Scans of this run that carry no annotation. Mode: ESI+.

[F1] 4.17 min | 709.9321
89.058	100
133.084	89
221.137	80
102.067	67
265.165	55
177.114	54
80.053	40
124.082	38
146.096	32
155.101	31

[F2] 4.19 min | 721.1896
133.085	100
177.111	89
89.058	62
265.166	46
221.137	39
199.125	24
389.917	20
102.068	19
190.122	15
124.080	14

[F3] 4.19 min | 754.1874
133.087	100
89.059	92
177.113	60
221.140	37
265.165	33
754.180	32
102.067	31
124.081	29
155.099	28
199.129	27

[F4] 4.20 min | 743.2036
133.086	100
89.058	71
221.141	48
155.100	38
199.125	31
124.081	28
146.096	27
177.115	25
168.112	17
80.051	13

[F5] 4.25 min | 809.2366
133.085	100
177.112	66
89.059	54
221.138	40
146.093	24
243.153	19
124.079	19
155.099	19
102.066	18
87.042	17

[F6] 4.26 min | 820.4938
133.084	100
89.058	80
177.111	67
124.079	48
80.053	31
221.138	29
155.097	27
113.059	25
168.107	18
265.163	18

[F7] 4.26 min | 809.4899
89.058	100
133.085	81
177.111	67
221.139	37
243.151	28
199.122	25
117.090	20
146.092	20
155.100	20
80.054	15

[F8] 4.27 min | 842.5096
133.086	100
89.058	93
177.112	70
221.139	51
243.153	34
124.081	27
146.094	27
265.169	27
199.125	24
117.090	24

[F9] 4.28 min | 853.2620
133.085	100
89.058	77
177.111	64
221.139	53
124.080	45
199.129	36
102.067	32
265.164	31
243.152	26
87.042	20

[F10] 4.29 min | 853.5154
133.086	100
89.059	94
177.111	55
168.106	41
221.139	38
124.080	32
117.091	26
265.167	25
131.071	20
212.136	19

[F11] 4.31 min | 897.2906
89.058	100
133.086	83
177.111	77
221.139	43
102.067	34
199.123	32
168.108	31
124.080	20
309.194	18
80.053	18

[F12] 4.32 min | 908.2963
133.084	100
177.110	99
89.058	95
221.137	79
265.162	28
87.042	27
146.094	26
243.149	23
155.099	23
199.125	22

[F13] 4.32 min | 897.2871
133.084	100
89.057	37
177.111	31
221.138	26
265.159	25
80.051	17
117.089	17
124.080	15
102.066	14
146.093	14

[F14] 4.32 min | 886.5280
133.086	100
89.058	75
124.080	31
221.133	25
287.174	25
87.043	19
146.092	18
617.366	16
131.065	14
229.806	13

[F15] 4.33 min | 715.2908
133.084	100
89.058	85
177.110	71
221.135	37
124.080	32
146.094	26
168.105	26
199.126	25
80.054	24
583.249	17

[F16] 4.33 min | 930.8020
133.083	100
89.057	63
177.111	59
265.162	28
243.151	27
117.088	21
221.135	20
87.039	19
146.091	17
287.171	16

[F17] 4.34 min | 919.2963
133.084	100
89.057	51
221.136	34
265.162	30
199.121	24
177.111	23
80.052	21
239.126	15
301.826	12
199.100	11

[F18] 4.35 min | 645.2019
133.083	100
89.057	88
177.109	61
124.078	44
146.091	30
102.065	30
221.134	24
155.096	22
199.121	21
87.042	20

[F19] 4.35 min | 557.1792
133.083	100
89.057	88
177.109	74
124.078	54
102.065	46
146.091	37
80.052	30
155.096	21
87.041	21
221.134	21

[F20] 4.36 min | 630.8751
133.083	100
89.057	69
177.108	50
124.078	37
146.091	32
102.065	28
80.052	27
168.102	21
221.134	19
155.094	19

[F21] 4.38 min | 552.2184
133.083	100
89.057	92
529.207	73
177.110	72
124.078	60
146.091	42
80.052	42
413.229	39
102.065	36
493.185	32

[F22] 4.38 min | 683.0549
133.083	100
89.057	87
177.109	61
102.066	39
124.079	34
146.090	31
265.162	20
144.075	19
87.042	17
80.053	15

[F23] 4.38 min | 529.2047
133.084	100
89.057	87
124.078	71
177.112	49
102.064	41
221.136	40
146.093	34
277.097	28
166.090	24
481.260	24

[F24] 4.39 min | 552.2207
529.208	100
133.084	50
177.110	45
413.228	39
89.057	35
530.208	33
395.224	25
102.062	22
124.079	18
511.198	18

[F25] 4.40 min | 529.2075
133.084	100
89.057	99
124.079	53
177.108	44
155.095	37
102.067	35
188.098	35
146.092	31
134.089	19
221.129	18

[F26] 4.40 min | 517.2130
133.083	100
177.110	79
142.936	74
124.079	65
89.057	51
517.217	36
80.053	30
102.066	25
166.087	22
155.097	21

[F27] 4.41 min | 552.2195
529.208	100
133.083	47
89.058	40
413.230	33
177.110	26
530.210	23
511.197	21
493.188	20
395.221	20
531.208	19

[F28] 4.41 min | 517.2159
142.937	100
89.059	59
517.212	49
133.083	47
80.053	41
124.076	33
87.041	31
177.110	24
188.101	22
155.102	21

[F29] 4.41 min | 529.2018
124.079	100
133.083	87
177.110	79
89.058	67
102.066	65
155.098	46
80.054	40
146.094	30
87.043	29
168.105	24

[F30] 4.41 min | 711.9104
133.083	100
177.111	70
89.057	66
124.079	33
221.136	31
102.065	26
146.090	25
80.053	25
87.043	24
199.122	23

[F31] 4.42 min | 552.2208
529.207	100
89.057	44
133.084	42
413.230	28
530.208	26
511.197	22
493.185	18
177.108	15
124.081	13
531.214	12

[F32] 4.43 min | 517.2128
142.936	100
87.044	15
177.106	15
517.211	15
133.081	14
89.053	13
168.104	11
240.104	11
102.066	10
437.264	8

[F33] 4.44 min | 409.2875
373.270	100
355.256	79
159.114	46
356.264	38
337.251	36
95.082	33
374.274	24
135.113	15
185.129	15
200.151	14

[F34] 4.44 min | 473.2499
357.274	100
358.280	34
375.289	22
207.133	12
161.126	11
147.116	9
159.118	8
461.695	8
221.150	7
149.130	7

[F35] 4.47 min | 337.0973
337.101	100
247.113	10
317.091	9
153.002	9
297.153	9
155.028	8
119.068	8
312.970	8
107.084	7
205.071	7

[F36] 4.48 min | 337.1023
337.101	100
297.153	12
335.183	11
224.125	10
264.166	7
274.034	7
275.001	6
209.045	6
213.012	6
328.378	6

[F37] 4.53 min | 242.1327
233.126	100
242.132	95
224.121	71
169.067	32
206.110	14
145.099	13
215.116	13
146.044	12
229.088	12
143.064	11

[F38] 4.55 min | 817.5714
355.260	100
373.270	91
356.260	27
817.566	24
374.272	17
213.160	8
799.562	8
391.282	6
801.577	5
392.278	5

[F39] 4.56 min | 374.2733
355.259	100
356.260	23
374.272	11
254.197	9
245.148	9
159.115	7
337.246	6
185.130	6
213.164	6
239.177	6

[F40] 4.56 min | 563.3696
563.368	100
133.088	8
89.058	7
210.109	7
146.092	5
221.140	4
177.117	4
144.075	3
428.186	3
227.145	3

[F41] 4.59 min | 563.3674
563.369	100
133.081	11
356.352	9
102.069	8
146.091	7
177.113	7
472.279	6
80.052	6
502.981	6
195.765	6

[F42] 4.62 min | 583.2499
583.248	100
297.121	48
298.124	16
253.134	10
133.081	9
447.216	9
299.131	9
199.126	8
132.864	8
197.986	8

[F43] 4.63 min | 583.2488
583.248	100
297.120	51
133.083	10
298.126	10
299.131	9
463.215	8
102.065	7
269.123	7
212.096	6
270.134	6

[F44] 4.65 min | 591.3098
180.101	100
303.168	51
468.243	38
181.102	33
343.163	32
177.111	31
591.308	27
304.164	26
301.156	19
124.079	16

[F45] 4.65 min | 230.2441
230.247	100
195.052	15
119.035	10
125.036	9
171.003	9
176.159	8
205.008	7
218.983	7
189.114	6
198.946	6

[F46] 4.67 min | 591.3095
303.166	100
180.100	86
301.154	68
468.244	36
466.226	30
304.170	22
591.309	21
302.155	18
344.173	15
155.095	11

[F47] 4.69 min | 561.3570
561.350	100
133.084	25
117.089	17
177.110	17
89.056	15
373.339	14
559.279	14
207.052	14
363.391	14
124.077	13

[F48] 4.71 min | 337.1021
337.099	100
180.101	17
313.100	9
313.204	8
99.076	7
316.137	7
335.294	7
176.152	6
227.048	6
219.004	6

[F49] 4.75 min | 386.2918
386.286	100
183.175	20
365.130	16
338.833	15
147.896	11
367.060	11
95.083	10
303.063	10
85.023	9
346.689	9

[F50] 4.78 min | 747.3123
299.137	100
461.186	27
225.101	13
462.197	12
443.122	11
250.907	11
483.841	10
583.110	10
198.086	9
584.264	9

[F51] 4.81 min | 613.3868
383.328	100
384.333	26
365.321	19
141.012	18
559.359	16
255.210	15
133.085	13
401.336	12
159.026	11
201.162	8

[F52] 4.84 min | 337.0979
331.045	100
206.960	97
335.234	97
172.977	89
279.040	86
333.220	83
243.971	80
212.887	77
307.931	77
335.105	77

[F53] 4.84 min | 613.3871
383.329	100
384.333	26
365.322	21
141.015	20
191.769	16
366.316	16
161.129	15
559.352	13
162.112	12
254.983	12

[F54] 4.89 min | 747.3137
299.134	100
461.187	29
300.146	22
384.461	8
462.184	8
747.318	8
413.498	6
286.083	6
457.160	6
461.085	6

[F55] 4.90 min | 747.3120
299.137	100
461.187	28
300.140	12
462.187	11
585.265	11
747.316	5
111.076	5
241.137	4
674.523	4
272.140	4

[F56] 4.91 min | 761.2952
475.164	100
299.134	70
476.175	19
241.129	18
297.119	14
287.142	14
583.240	11
281.131	10
184.075	9
761.299	9

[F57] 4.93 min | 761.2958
475.165	100
299.134	78
476.170	34
300.138	29
184.076	20
761.294	19
759.282	11
241.132	10
240.127	9
211.120	8

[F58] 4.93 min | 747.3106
299.137	100
461.185	51
300.140	25
745.307	20
212.124	14
547.183	11
463.119	10
726.382	10
462.187	10
585.262	10

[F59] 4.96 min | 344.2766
344.274	100
85.026	45
163.067	9
335.682	8
306.066	8
326.092	7
137.131	7
209.967	7
335.120	7
310.923	6

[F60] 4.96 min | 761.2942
299.138	100
475.167	90
476.168	47
300.138	18
297.123	15
271.140	14
761.293	10
242.135	8
241.127	8
523.233	7

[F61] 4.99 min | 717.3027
299.134	100
431.178	53
585.267	27
300.140	22
269.052	17
624.035	15
363.034	14
550.345	14
584.722	14
516.974	14

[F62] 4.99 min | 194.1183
194.114	100
167.065	21
135.040	15
134.962	14
170.965	13
143.974	10
136.046	9
188.962	8
182.931	8
153.062	7

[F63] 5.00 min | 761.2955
299.135	100
475.168	91
476.169	24
300.138	23
184.076	12
761.292	12
241.130	9
759.274	9
477.172	7
585.270	7

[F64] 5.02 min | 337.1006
337.102	100
335.204	8
136.039	6
265.875	6
321.217	6
307.082	5
303.084	5
316.032	5
296.932	4
248.123	4

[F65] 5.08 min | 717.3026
299.134	100
300.140	17
431.180	16
585.269	13
136.005	9
586.272	9
271.137	9
587.275	9
432.183	8
136.076	8

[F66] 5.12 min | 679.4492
679.451	100
294.836	9
522.117	8
609.415	8
177.118	8
337.100	8
655.979	7
268.988	7
537.991	7
561.033	6

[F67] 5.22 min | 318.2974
318.298	100
300.283	31
242.986	12
312.017	12
185.037	11
295.033	11
197.011	11
165.093	10
260.976	10
267.012	10

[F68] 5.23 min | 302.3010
302.301	100
224.825	11
275.752	11
197.011	9
231.085	9
208.921	8
257.160	8
258.251	8
284.290	8
178.925	7

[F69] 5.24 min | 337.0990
337.102	100
281.990	8
311.196	8
298.166	7
110.088	6
254.958	6
81.069	5
140.070	5
212.092	5
283.947	5

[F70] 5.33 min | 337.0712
332.932	100
203.089	97
178.105	89
269.122	83
304.963	74
121.098	71
313.200	71
335.150	71
120.084	69
136.920	66

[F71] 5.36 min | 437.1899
437.189	100
116.997	11
128.006	7
378.050	7
293.152	6
311.261	6
295.065	6
435.233	6
217.192	5
353.973	5

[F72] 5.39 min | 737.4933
737.493	100
184.070	18
113.104	9
572.943	9
717.114	9
199.099	8
271.325	8
735.575	7
734.576	7
324.058	7

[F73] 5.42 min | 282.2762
282.279	100
95.085	10
264.969	10
247.237	6
265.234	6
119.055	6
264.225	6
251.945	6
99.105	5
264.274	5

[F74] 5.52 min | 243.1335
243.134	100
199.157	9
237.001	8
198.182	8
206.966	8
93.059	7
129.067	6
228.936	5
150.879	5
179.003	5

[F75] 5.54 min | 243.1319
243.134	100
159.012	12
203.037	10
239.128	7
176.040	6
222.032	6
127.019	6
215.017	6
217.075	6
160.980	5

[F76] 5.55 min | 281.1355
133.064	100
219.160	81
271.140	75
225.190	69
250.055	65
95.050	63
196.891	63
269.942	62
133.045	52
154.932	52

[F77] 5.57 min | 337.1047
337.102	100
293.973	16
331.228	13
335.218	11
322.929	8
271.146	8
285.241	7
335.030	7
211.110	7
313.220	7

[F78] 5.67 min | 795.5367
795.539	100
538.521	10
717.955	6
729.923	4
200.891	4
422.805	4
212.057	4
226.957	4
572.087	4
609.117	4

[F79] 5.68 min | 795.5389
795.537	100
164.923	6
417.982	3
565.370	3
177.111	3
353.100	3
479.061	3
667.901	3
356.869	3
755.465	3

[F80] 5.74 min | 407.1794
407.178	100
331.322	8
250.941	7
176.038	7
311.216	6
374.908	6
384.680	6
314.926	6
382.981	6
81.067	5

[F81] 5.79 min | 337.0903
136.919	100
282.042	86
232.926	81
237.008	78
335.191	75
321.161	72
179.972	67
224.946	67
109.029	61
207.016	61

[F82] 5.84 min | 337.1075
337.103	100
335.217	20
331.215	13
235.924	9
129.069	9
125.000	8
167.144	8
214.944	8
279.129	7
297.096	7

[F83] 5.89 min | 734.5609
184.073	100
734.569	41
185.071	21
732.578	15
732.090	14
280.026	12
658.510	12
668.037	11
246.918	10
677.282	10

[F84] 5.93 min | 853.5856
853.578	100
851.649	10
197.998	9
779.020	8
811.047	8
769.852	7
453.869	7
740.599	7
817.098	6
553.047	6

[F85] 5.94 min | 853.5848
853.577	100
385.095	7
802.273	6
689.770	5
834.094	5
454.295	5
269.999	5
544.026	5
710.581	5
317.060	5

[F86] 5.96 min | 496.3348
184.073	100
496.338	41
185.076	12
337.200	12
124.998	11
313.280	11
101.070	9
184.049	6
344.973	6
422.073	5

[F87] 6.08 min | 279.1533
149.021	100
167.034	14
195.016	14
112.997	11
153.167	11
150.028	9
192.914	9
275.170	9
277.043	9
159.042	8

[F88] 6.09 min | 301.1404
301.138	100
299.239	10
136.931	9
252.226	9
90.996	8
297.073	7
169.919	7
126.877	6
223.032	6
240.090	6

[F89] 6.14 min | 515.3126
515.313	100
104.105	48
459.247	42
313.271	6
180.954	5
460.241	4
86.092	4
149.012	4
166.061	4
331.199	4

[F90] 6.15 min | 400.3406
400.338	100
85.029	15
357.232	13
283.260	10
234.949	9
313.270	9
97.064	9
369.170	9
167.016	8
76.976	8

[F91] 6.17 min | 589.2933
299.140	100
180.102	34
304.176	29
464.212	25
589.293	23
518.323	20
303.162	20
459.242	13
466.229	13
359.908	12

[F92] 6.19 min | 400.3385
400.343	100
85.028	64
116.081	10
380.248	10
398.312	10
283.259	9
85.098	8
130.059	8
316.970	8
366.999	7

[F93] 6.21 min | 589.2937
299.137	100
303.169	38
180.100	34
300.142	32
181.102	21
208.106	12
475.135	11
226.059	10
404.197	10
420.827	10

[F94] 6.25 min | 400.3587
85.027	100
266.934	13
283.258	12
184.071	12
314.274	11
101.100	10
115.963	10
171.038	10
144.102	9
398.324	9

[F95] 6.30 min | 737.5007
737.497	100
184.073	84
734.585	32
735.437	20
689.441	10
735.564	9
428.197	9
648.395	9
219.140	9
398.819	9

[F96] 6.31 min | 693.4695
693.470	100
584.430	13
627.000	13
553.507	12
203.103	10
232.083	10
427.332	9
612.049	9
233.079	9
353.198	8

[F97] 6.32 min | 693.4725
693.469	100
339.222	12
267.230	10
282.281	10
544.247	10
552.531	10
463.342	10
571.622	9
315.171	9
491.716	9

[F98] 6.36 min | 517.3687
517.368	100
184.071	8
460.242	7
104.106	6
493.972	5
473.321	4
288.920	4
459.246	4
470.884	4
282.889	4

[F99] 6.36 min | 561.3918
561.400	100
144.060	6
559.305	5
75.047	5
228.971	4
329.100	4
334.844	4
506.900	4
449.215	4
123.002	3

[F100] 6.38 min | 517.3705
517.367	100
184.072	15
496.502	9
459.234	8
495.067	8
481.518	6
496.189	6
313.271	6
171.050	5
342.074	5

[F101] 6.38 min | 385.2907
385.294	100
383.324	9
273.950	8
338.351	7
157.068	7
95.086	7
300.131	7
297.125	6
314.211	6
380.252	6

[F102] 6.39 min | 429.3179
429.317	100
427.364	19
331.172	8
127.015	7
144.086	6
339.281	6
249.724	6
313.964	5
330.936	5
381.963	5

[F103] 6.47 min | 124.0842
124.085	100
123.089	10
123.046	6

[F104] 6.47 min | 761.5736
184.072	100
761.584	17
185.077	12
300.138	8
476.180	5
475.167	4
583.257	4
758.550	4
590.602	4
759.413	4

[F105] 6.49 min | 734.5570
184.072	100
348.999	8
637.070	7
731.201	6
590.306	5
185.066	5
385.112	5
125.000	4
168.066	4
198.955	4

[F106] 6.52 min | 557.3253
557.327	100
555.303	19
214.121	15
423.987	12
196.957	11
201.044	11
539.711	11
134.039	9
258.952	9
233.173	9

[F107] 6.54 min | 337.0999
294.915	100
272.077	90
319.279	70
111.117	68
186.996	65
130.998	62
243.027	60
307.922	57
221.007	55
110.975	52

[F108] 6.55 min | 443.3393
286.097	100
303.237	85
227.123	82
271.156	82
390.004	82
235.089	79
247.148	74
412.264	68
209.081	62
311.266	62

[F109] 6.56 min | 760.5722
184.072	100
124.997	11
638.785	7
449.227	6
401.031	6
644.006	6
475.187	6
185.068	5
226.113	5
283.985	5

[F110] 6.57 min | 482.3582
482.356	100
480.341	50
104.106	44
125.001	40
341.310	31
299.258	18
184.073	17
480.250	14
107.969	12
240.099	11

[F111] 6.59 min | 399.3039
399.306	100
189.044	13
331.218	12
283.260	11
188.917	10
93.067	9
183.073	9
198.973	9
361.123	9
356.853	8

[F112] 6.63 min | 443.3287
443.335	100
297.277	11
392.925	10
400.009	10
362.004	10
438.073	9
436.332	9
274.009	8
295.961	8
322.005	8

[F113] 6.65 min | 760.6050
184.074	100
299.145	8
757.555	5
86.095	5
185.077	5
104.100	4
729.000	3
248.973	3
553.487	3
392.070	3

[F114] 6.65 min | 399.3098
399.308	100
85.028	37
289.161	11
254.848	8
198.892	8
353.997	8
239.232	7
259.994	7
379.312	7
86.098	7

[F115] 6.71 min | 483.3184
341.300	100
104.105	77
342.308	70
216.062	61
184.067	59
90.061	43
299.264	42
433.804	42
124.998	38
339.285	36

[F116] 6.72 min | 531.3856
531.388	100
529.264	4
98.985	3
272.984	3
120.963	3
411.164	3
102.047	3
145.993	3
290.947	3
323.022	3

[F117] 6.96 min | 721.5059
721.503	100
184.073	43
585.800	14
533.193	10
136.919	8
718.107	8
175.025	8
454.131	7
461.945	7
438.029	7

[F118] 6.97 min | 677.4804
677.479	100
538.540	16
675.551	13
539.520	10
329.210	9
648.416	9
390.973	9
362.274	8
184.071	8
408.872	8

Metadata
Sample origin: Homo sapiens
Mass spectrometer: impact
Study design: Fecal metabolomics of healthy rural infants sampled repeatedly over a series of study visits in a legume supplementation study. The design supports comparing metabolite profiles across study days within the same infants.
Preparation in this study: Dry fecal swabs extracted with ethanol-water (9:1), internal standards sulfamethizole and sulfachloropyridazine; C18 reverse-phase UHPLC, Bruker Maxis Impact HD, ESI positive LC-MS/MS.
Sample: time: day 2; material: feces; method: C18 reverse phase, ESI positive, Maxis Impact HD; clinical group: healthy; extract: ethanol-water (9:1)
Project: Malawi Legume Study
Keywords: Stool, metabolomics
